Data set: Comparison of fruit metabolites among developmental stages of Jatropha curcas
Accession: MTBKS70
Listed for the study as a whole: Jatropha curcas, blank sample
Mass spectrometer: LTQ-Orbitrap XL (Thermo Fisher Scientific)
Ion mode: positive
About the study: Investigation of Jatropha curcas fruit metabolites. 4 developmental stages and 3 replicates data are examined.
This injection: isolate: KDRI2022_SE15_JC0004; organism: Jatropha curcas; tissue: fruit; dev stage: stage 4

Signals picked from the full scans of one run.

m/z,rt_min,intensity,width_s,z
146.030,4.86,1.0e5,16,-
368.465,4.86,1.0e5,10,-
174.025,4.86,9.4e4,20,-
167.067,4.86,9.3e4,23,-
518.923,4.86,9.1e4,7,-
582.584,4.86,9.0e4,9,-
253.984,4.86,8.6e4,13,-
357.001,4.86,8.5e4,18,-
397.958,4.86,8.4e4,13,-
525.905,4.86,7.8e4,13,-
491.610,4.86,7.8e4,7,3
120.013,4.86,7.1e4,15,-
537.937,4.86,6.7e4,15,-
526.902,4.86,6.4e4,16,-
545.418,4.86,5.9e4,15,-
697.877,4.86,5.7e4,13,-
240.954,4.86,5.6e4,16,-
401.941,4.86,5.6e4,16,-
228.968,4.86,5.5e4,16,-
140.028,4.86,5.3e4,23,-
453.948,4.86,5.3e4,13,-
638.885,4.86,5.2e4,12,-
489.428,4.86,5.1e4,10,-
583.251,4.86,5.0e4,9,-
188.723,4.86,4.8e4,25,-
213.916,4.86,4.7e4,18,-
113.532,4.86,4.7e4,12,-
490.611,4.86,4.6e4,10,-
460.432,4.86,4.6e4,15,-
188.736,4.86,4.6e4,21,-
582.250,4.86,4.4e4,9,-
188.720,4.86,4.4e4,21,-
208.082,4.86,4.3e4,26,-
517.923,4.86,4.2e4,13,-
130.522,4.88,4.1e5,20,-
384.927,4.88,3.5e5,16,1
286.959,4.88,1.6e5,16,-
412.922,4.88,1.5e5,16,-
417.440,4.88,1.4e5,13,-
252.985,4.88,1.3e5,9,-
411.925,4.88,1.3e5,16,-
296.943,4.88,1.1e5,16,-
531.921,4.88,1.1e5,10,2
475.430,4.88,1.1e5,12,-
499.908,4.88,9.6e4,16,-
140.526,4.88,8.9e4,13,-
584.892,4.88,8.0e4,13,-
111.061,4.88,7.7e4,10,-
266.982,4.88,7.3e4,16,-
500.905,4.88,6.3e4,12,-
382.462,4.88,6.3e4,15,-
576.413,4.88,5.7e4,9,2
346.975,4.88,5.7e4,12,-
288.957,4.88,5.4e4,16,-
254.484,4.88,5.4e4,15,-
585.894,4.88,5.2e4,16,-
629.910,4.88,5.0e4,12,-
518.422,4.88,4.8e4,12,-
302.058,4.88,4.8e4,16,-
188.729,4.88,4.6e4,21,-
116.985,4.88,4.2e4,20,-
114.988,4.91,3.9e5,15,-
157.015,4.91,3.7e5,18,-
329.006,4.91,2.3e5,18,1
283.027,4.91,2.0e5,20,-
131.521,4.91,1.7e5,15,-
170.047,4.91,1.6e5,20,-
468.915,4.91,1.6e5,15,1
170.063,4.91,1.4e5,16,-
223.995,4.91,1.2e5,16,-
102.034,4.91,1.2e5,14,-
272.953,4.91,1.1e5,17,-
223.984,4.91,1.1e5,16,-
188.083,4.91,1.1e5,25,-
165.051,4.91,9.9e4,16,-
432.937,4.91,9.7e4,16,-
474.931,4.91,9.1e4,13,-
418.939,4.91,9.0e4,16,2
271.947,4.91,8.2e4,16,-
533.420,4.91,7.8e4,15,2
290.485,4.91,7.7e4,15,-
367.964,4.91,7.6e4,15,-
531.421,4.91,7.3e4,10,-
265.009,4.91,6.4e4,16,-
124.025,4.91,6.0e4,20,-
188.726,4.91,5.9e4,21,-
188.739,4.91,5.8e4,21,-
198.941,4.91,5.7e4,9,-
340.928,4.91,5.0e4,8,-
184.954,4.91,4.8e4,12,-
285.024,4.91,4.7e4,20,-
188.733,4.91,4.6e4,26,-
188.745,4.91,4.3e4,20,-
190.101,4.91,4.2e4,17,-
246.019,4.91,4.2e4,6,-
295.969,4.93,4.8e5,15,1
125.987,4.93,3.9e5,17,-
239.967,4.93,2.2e5,14,-
167.013,4.93,2.1e5,17,-
110.014,4.93,8.6e4,20,-
